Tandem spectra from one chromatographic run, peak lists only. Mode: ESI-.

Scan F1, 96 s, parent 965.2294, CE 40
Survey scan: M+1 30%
	211.7633/7
	213.8235/18
	213.8482/100
	300.9663/12
	301.0060/18
	360.3184/7
	370.9251/7
	405.7428/7
	425.7993/8
	587.4223/7

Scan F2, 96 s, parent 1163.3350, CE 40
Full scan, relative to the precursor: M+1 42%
	142.9021/30
	204.2038/29
	300.9616/65
	301.0187/100
	712.1443/41
	735.1572/30
	862.2065/35
	1066.7369/33

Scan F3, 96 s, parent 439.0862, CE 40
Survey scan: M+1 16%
	78.9579/33
	96.9600/77
	96.9695/100
	300.9927/4
	439.0865/7

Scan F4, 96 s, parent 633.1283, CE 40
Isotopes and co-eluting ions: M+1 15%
	53.9847/20
	128.0347/42
	129.0200/18
	207.2335/18
	300.9852/100
	423.8210/17
	503.1683/41
	574.0975/21
	614.6310/23

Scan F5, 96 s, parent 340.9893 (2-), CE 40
	58.0050/2
	59.0126/82
	62.4723/2
	71.0126/49
	85.0282/7
	87.0082/3
	89.0232/100
	95.0134/3
	101.0232/34
	113.0233/31
	119.0338/44
	131.0340/6
	143.0340/8
	149.0442/4
	161.0448/13
	179.0554/54
	300.9841/6

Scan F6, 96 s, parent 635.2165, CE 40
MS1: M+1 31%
	113.0354/21
	128.0522/18
	131.0464/54
	149.0579/16
	300.9758/100
	301.0199/43
	402.4140/19

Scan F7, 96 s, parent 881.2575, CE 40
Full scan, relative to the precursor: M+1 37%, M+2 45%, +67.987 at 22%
	77.8973/28
	86.1148/24
	132.9183/26
	192.2149/22
	300.9694/100
	301.0135/90
	504.9243/24
	519.3243/28
	710.5352/68
	724.4199/27

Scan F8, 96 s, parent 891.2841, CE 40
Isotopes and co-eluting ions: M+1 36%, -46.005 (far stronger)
	67.9260/19
	300.9656/34
	301.0074/100
	413.2598/21
	423.0978/24
	435.2821/20
	462.7195/20
	609.2311/23
	673.3303/19
	710.3670/39
	783.7466/23
	792.5363/23

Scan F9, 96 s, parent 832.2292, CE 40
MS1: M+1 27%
	96.9083/12
	169.1203/14
	207.0641/13
	301.0011/100
	710.4095/26
	710.5388/17

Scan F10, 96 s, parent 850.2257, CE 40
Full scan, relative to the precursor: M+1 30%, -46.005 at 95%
	101.0005/26
	113.9726/26
	300.9446/39
	301.0017/100
	341.2002/34
	462.0915/31
	763.6635/30

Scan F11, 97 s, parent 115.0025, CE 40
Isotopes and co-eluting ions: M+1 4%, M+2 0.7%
	50.3598/8
	53.5597/10
	55.1476/11
	56.4225/9
	62.5389/16
	62.5424/17
	67.7806/10
	71.0127/100

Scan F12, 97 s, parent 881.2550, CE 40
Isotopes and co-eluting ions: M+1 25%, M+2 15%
	77.0803/17
	143.0402/17
	175.1176/22
	190.7767/19
	195.9672/18
	200.8866/19
	300.9588/36
	301.0034/100
	434.7469/18
	672.4149/21
	709.5573/29

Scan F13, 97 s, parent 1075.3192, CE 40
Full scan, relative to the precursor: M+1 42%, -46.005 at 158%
	132.8474/10
	162.8188/13
	185.9755/14
	215.1752/36
	215.2011/100
	300.9963/40
	468.3531/12
	631.0078/13
	790.5164/13

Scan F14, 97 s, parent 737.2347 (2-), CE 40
	300.9894/100
	409.0325/8
	444.3545/8
	714.6163/25
	737.2338/30
	877.5350/11
	1295.4366/9

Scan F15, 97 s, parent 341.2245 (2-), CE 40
	59.0126/80
	71.0127/49
	85.0282/7
	89.0232/100
	95.0138/3
	101.0233/32
	113.0233/30
	119.0339/40
	131.0340/6
	143.0339/9
	149.0443/6
	161.0446/12
	179.0554/62
	213.7558/6
	213.7765/7
	215.3483/4
	215.3873/3
	300.9950/4

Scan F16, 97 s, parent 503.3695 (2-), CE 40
	71.0126/56
	73.0290/4
	85.0283/13
	87.0076/11
	89.0232/100
	95.0137/5
	101.0233/50
	113.0233/46
	119.0339/26
	131.0357/7
	143.0341/13
	149.0467/5
	161.0447/22
	179.0555/91
	221.0663/43
	300.9713/4
	323.0983/35
	341.1099/13

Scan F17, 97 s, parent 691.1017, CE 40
	57.9225/10
	85.0688/9
	133.0147/13
	232.2817/10
	248.1013/10
	300.9978/100
	447.0438/9
	627.0380/11

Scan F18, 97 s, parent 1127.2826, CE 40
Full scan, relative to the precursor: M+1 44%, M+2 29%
	300.9828/100
	315.8525/15
	579.3172/17
	605.3568/16
	623.1212/32
	710.5142/28

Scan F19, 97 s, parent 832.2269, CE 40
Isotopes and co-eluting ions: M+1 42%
	149.8895/17
	155.0743/16
	158.8347/14
	216.7568/18
	299.7279/18
	300.9812/100
	710.8433/34
	758.2500/18

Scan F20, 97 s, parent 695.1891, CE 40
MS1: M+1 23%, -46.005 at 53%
	53.6754/12
	55.7415/10
	62.5357/36
	300.9923/100
	310.5659/11

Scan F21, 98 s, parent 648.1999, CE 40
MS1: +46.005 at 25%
	64.0851/6
	91.9960/7
	144.0293/35
	166.0402/8
	213.9724/100
	213.9976/22
	300.9771/28
	512.6777/9

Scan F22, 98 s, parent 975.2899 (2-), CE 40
	159.2676/29
	300.9716/100
	301.0153/62
	374.7466/23
	709.3989/50

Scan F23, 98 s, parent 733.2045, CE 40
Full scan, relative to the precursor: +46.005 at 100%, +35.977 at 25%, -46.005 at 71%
	62.0361/18
	228.9785/21
	300.9648/33
	301.0066/100
	709.3154/35

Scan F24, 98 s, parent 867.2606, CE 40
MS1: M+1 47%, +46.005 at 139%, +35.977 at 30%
	159.1945/12
	300.9937/100
	350.9320/14
	709.2539/30

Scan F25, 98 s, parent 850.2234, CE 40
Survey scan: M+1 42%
	300.9763/100
	301.0172/42
	525.7005/21
	709.4219/40

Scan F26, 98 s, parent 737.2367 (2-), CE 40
	143.6258/17
	232.4498/17
	278.5750/15
	300.9808/100
	445.9996/17
	510.6317/18
	709.6975/18
	709.8172/19
	1314.8927/22

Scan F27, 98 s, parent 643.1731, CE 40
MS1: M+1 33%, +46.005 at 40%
	175.0251/46
	300.9796/100
	301.0213/37
	452.9072/42
	643.1767/60

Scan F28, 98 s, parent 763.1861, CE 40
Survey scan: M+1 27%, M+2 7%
	78.9579/44
	96.9599/100
	96.9693/62
	245.8385/3
	300.9983/30
	552.1791/5
	710.8659/9

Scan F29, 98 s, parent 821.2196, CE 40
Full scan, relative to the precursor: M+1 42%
	67.0638/16
	115.0032/26
	133.0148/73
	136.9852/27
	247.0256/17
	300.9821/100
	360.9604/19
	486.4249/18
	505.2062/18
	601.1130/16
	711.4054/44

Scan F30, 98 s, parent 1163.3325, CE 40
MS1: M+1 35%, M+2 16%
	138.9257/16
	300.9474/22
	301.0009/100
	301.0538/14
	348.1519/14
	523.4305/15
	651.7485/15
	659.1609/16
	712.8230/13
	713.0142/18
	1014.3917/13

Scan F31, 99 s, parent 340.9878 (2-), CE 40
	59.0127/79
	71.0127/45
	85.0284/8
	87.0077/4
	89.0233/100
	95.0127/3
	101.0233/31
	113.0234/30
	119.0339/42
	131.0338/6
	143.0342/9
	149.0452/4
	161.0448/12
	179.0555/56
	213.7560/6
	213.7766/6
	215.3740/5
	300.9995/3

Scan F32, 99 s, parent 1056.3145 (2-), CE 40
	146.4780/10
	300.9998/100
	314.4831/10
	449.5690/12
	710.9362/21
	2029.7698/11

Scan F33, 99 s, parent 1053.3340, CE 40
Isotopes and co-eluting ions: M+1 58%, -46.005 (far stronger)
	79.0711/30
	122.1331/29
	175.9236/26
	229.7702/27
	256.0766/32
	300.9654/97
	301.0178/100
	357.1591/33
	710.9171/28
	847.5250/28

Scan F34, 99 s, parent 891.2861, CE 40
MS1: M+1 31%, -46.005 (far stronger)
	79.8774/23
	97.9579/26
	300.9838/100
	381.8401/26
	436.9043/26
	584.9094/32

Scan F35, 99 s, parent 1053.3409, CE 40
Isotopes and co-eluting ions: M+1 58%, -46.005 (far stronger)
	88.0062/24
	152.9726/22
	155.9764/20
	300.9791/100
	581.0536/24
	711.5894/35
	739.9341/21
	994.0622/21

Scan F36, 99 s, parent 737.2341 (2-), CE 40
	126.9799/21
	221.5725/61
	221.5949/60
	231.9664/24
	300.9834/100
	362.2805/29
	371.9409/26
	394.7982/24
	737.2402/84

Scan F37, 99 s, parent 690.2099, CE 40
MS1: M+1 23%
	100.0398/42
	142.0521/52
	165.8319/17
	194.1848/18
	198.0755/19
	215.8825/91
	215.9090/100
	216.0540/19
	245.9489/19
	279.0909/24
	300.9749/39
	467.1910/25

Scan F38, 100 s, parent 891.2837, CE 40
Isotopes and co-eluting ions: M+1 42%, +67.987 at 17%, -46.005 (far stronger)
	135.8671/28
	159.1985/36
	301.0046/100
	835.6141/29

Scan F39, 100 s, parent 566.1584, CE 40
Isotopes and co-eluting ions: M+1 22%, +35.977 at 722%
	61.9872/100
	99.1237/4
	269.9470/5
	279.9235/4
	300.9803/38
	301.0212/9

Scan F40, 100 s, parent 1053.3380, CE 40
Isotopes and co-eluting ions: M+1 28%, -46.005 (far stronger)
	92.1240/12
	300.9939/100
	307.0108/12
	382.6924/12
	710.0620/32

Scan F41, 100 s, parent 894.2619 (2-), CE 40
	220.1583/17
	300.9708/100
	301.0148/74
	388.4973/18
	711.2111/56
	782.1179/16
	1273.1031/19

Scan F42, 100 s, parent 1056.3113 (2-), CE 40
	169.6469/16
	300.9996/100
	371.8286/18
	469.7135/19
	525.2584/17
	656.4496/16
	710.7831/33
	1064.7738/19

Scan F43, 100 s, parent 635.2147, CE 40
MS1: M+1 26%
	131.0460/33
	300.9766/100
	301.0186/25
	305.9746/16
	449.1846/16

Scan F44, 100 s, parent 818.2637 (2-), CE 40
	121.4794/28
	177.1049/27
	221.5670/77
	221.5902/56
	264.8976/34
	300.9759/100
	301.0381/58
	301.0856/34
	541.0143/26
	692.8303/29
	818.2626/42
	1082.9042/36

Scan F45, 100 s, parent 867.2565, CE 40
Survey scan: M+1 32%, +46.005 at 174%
	129.0894/15
	133.1020/17
	211.9121/15
	300.9528/30
	301.0019/100
	774.6975/16

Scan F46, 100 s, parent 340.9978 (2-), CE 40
	59.0126/76
	62.4802/2
	71.0126/51
	85.0284/5
	87.0085/3
	89.0232/100
	95.0134/2
	101.0233/33
	113.0232/31
	119.0338/37
	131.0337/5
	143.0340/7
	149.0464/4
	161.0448/12
	179.0554/57
	300.9837/6

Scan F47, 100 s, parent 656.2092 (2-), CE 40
	179.0536/6
	213.3580/100
	213.3832/11
	300.9825/29
	656.2102/16
	691.1799/6

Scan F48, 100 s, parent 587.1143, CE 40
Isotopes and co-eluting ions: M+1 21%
	56.0736/10
	146.9615/13
	157.1573/11
	214.9872/16
	259.0162/11
	284.8602/9
	300.9775/100
	301.0211/27
	305.0233/42
	365.0418/13
	421.0651/12
	503.1684/39
	541.1133/25

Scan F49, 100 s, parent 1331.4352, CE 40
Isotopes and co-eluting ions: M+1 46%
	300.9690/100
	301.0130/95
	352.4246/22
	481.4891/22
	561.3570/22
	710.9227/70

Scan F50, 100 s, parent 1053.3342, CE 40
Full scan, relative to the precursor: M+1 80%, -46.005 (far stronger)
	98.9931/15
	100.9964/14
	180.9995/13
	213.7641/100
	213.7847/68
	213.8109/21
	213.8389/17
	214.2307/15
	300.9638/45
	301.0128/55
	384.2709/14
	710.9770/15

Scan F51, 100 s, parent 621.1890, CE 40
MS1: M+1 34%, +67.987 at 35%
	116.9286/55
	117.0189/49
	214.0818/25
	219.1607/30
	300.9690/87
	301.0121/100

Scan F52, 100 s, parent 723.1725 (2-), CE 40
	186.2395/27
	218.2039/22
	221.5593/25
	221.5803/54
	221.6015/32
	300.9814/100
	306.1826/27
	393.8719/25
	401.5935/29
	424.1505/29
	475.8319/27
	593.4798/27
	610.0933/25
	709.4190/27
	711.8542/26
	853.7014/27
	1091.2312/30

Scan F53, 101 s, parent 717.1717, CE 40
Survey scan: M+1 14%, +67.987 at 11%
	50.9860/33
	87.0083/100
	122.1129/32
	213.0040/95
	268.9851/37
	300.9860/99
	313.3409/31
	331.0913/32

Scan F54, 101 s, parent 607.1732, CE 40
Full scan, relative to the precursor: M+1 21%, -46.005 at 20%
	59.0131/45
	73.9335/28
	78.9583/40
	102.9565/29
	103.0038/97
	182.1983/24
	218.0443/57
	218.0702/100
	273.7840/21
	300.9714/28
	301.0040/43

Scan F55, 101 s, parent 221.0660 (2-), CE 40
	59.0127/44
	62.5257/12
	71.0126/28
	73.0286/10
	83.0126/25
	85.0281/23
	87.0081/11
	92.9953/13
	101.0233/34
	113.0014/10
	113.0242/19
	129.0194/10
	131.0347/9
	161.0462/11
	206.0228/9
	221.0663/100
	300.9711/20
	301.0145/15

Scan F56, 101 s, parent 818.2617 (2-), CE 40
	123.5843/12
	158.3176/12
	158.6823/11
	158.8360/13
	227.1993/12
	255.4622/13
	300.9556/20
	300.9961/100
	694.9174/16
	709.5220/21
	709.6415/16
	756.1176/13
	818.2682/24
	1096.5739/15
	1109.5626/13
	1454.0068/13

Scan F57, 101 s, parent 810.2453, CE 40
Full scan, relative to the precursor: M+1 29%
	203.0563/11
	220.9818/11
	288.0890/11
	300.9995/100
	392.1654/13
	487.9410/12
	619.0182/14
	710.1294/40

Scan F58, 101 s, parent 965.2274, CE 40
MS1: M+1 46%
	96.0735/18
	300.9908/100
	491.8900/18
	717.0478/24

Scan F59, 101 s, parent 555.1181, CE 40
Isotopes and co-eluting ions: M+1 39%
	79.0725/12
	86.9699/10
	87.0076/73
	127.0017/18
	134.9614/14
	212.9568/17
	213.0013/100
	301.0035/44
	330.7281/12

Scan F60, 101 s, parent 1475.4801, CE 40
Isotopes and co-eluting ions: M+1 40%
	300.9489/62
	301.0124/97
	361.8293/19
	716.9466/21
	1444.7295/24
	1475.4698/100

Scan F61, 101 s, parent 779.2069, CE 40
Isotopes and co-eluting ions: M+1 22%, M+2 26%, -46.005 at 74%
	74.8753/23
	93.0792/23
	154.0674/24
	161.1276/23
	300.9684/80
	301.0117/100
	711.0590/67

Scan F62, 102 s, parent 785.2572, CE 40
	56.2152/10
	62.3870/13
	159.3108/11
	159.9525/11
	171.5729/12
	216.8086/100
	233.5191/11
	300.4229/12
	300.9992/22

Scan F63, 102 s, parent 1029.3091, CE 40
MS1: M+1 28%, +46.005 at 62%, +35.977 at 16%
	80.9192/30
	177.8304/26
	217.2550/32
	251.7202/29
	300.9885/100
	357.4299/29
	828.2061/33

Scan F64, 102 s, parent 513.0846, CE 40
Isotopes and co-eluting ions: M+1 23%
	72.9926/29
	96.9690/13
	118.9659/16
	133.0136/69
	152.9600/35
	170.9699/86
	230.9826/77
	291.0070/22
	300.9922/100
	341.1143/28
	420.2538/13
	469.0671/14
	487.9359/15
	513.0919/41

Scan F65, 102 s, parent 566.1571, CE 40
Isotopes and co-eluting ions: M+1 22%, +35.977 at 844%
	61.9871/100
	68.9197/9
	154.1013/10
	180.7902/10
	191.8837/9
	267.8262/10
	300.9985/80

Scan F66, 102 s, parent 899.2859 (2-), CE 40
	128.0671/30
	145.1433/32
	221.5664/63
	221.5880/74
	243.6173/32
	300.9590/73
	301.0103/100
	340.1801/35
	618.1331/31
	710.3629/40

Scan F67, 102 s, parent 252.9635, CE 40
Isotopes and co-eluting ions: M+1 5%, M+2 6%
	71.0127/8
	72.9927/3
	96.9590/16
	115.0027/34
	133.0133/100
	252.9630/9

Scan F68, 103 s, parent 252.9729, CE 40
	71.0127/7
	72.9925/2
	96.9589/15
	115.0026/34
	133.0132/100

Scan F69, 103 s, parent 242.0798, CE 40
	53.9100/4
	78.9578/100
	96.9593/5
	103.9198/8
	152.9946/24
	168.0423/51
	200.7638/5
	242.0801/94

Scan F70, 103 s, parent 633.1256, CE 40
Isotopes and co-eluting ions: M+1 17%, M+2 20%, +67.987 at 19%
	163.0825/40
	300.9637/91
	301.0079/100
	335.0006/47

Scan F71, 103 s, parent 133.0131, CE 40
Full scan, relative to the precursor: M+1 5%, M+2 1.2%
	55.6289/59
	62.4729/100
	62.6209/52
	69.7563/70
	75.3589/57

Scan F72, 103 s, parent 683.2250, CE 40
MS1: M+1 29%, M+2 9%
	301.0068/100
	312.2724/21
	341.1136/23
	582.2101/23

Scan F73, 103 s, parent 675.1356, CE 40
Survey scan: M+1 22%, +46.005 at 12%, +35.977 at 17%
	51.9239/35
	115.0034/52
	133.0142/73
	146.0762/36
	300.9717/89
	301.0114/100
	582.3259/42

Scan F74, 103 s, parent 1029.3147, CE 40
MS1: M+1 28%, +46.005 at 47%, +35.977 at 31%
	105.0063/9
	300.9812/100
	711.4666/37
	711.5942/11

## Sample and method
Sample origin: Triticum aestivum
Acquired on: Thermo Q Exactive HF-X Orbitrap
Study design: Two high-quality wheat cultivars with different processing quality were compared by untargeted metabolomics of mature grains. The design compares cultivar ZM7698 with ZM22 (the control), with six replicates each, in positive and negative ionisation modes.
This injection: material: grain; extract: 80% methanol; strain: Zhoumai 22; method: negative polarity, C18; sample source: wheat grains
Study: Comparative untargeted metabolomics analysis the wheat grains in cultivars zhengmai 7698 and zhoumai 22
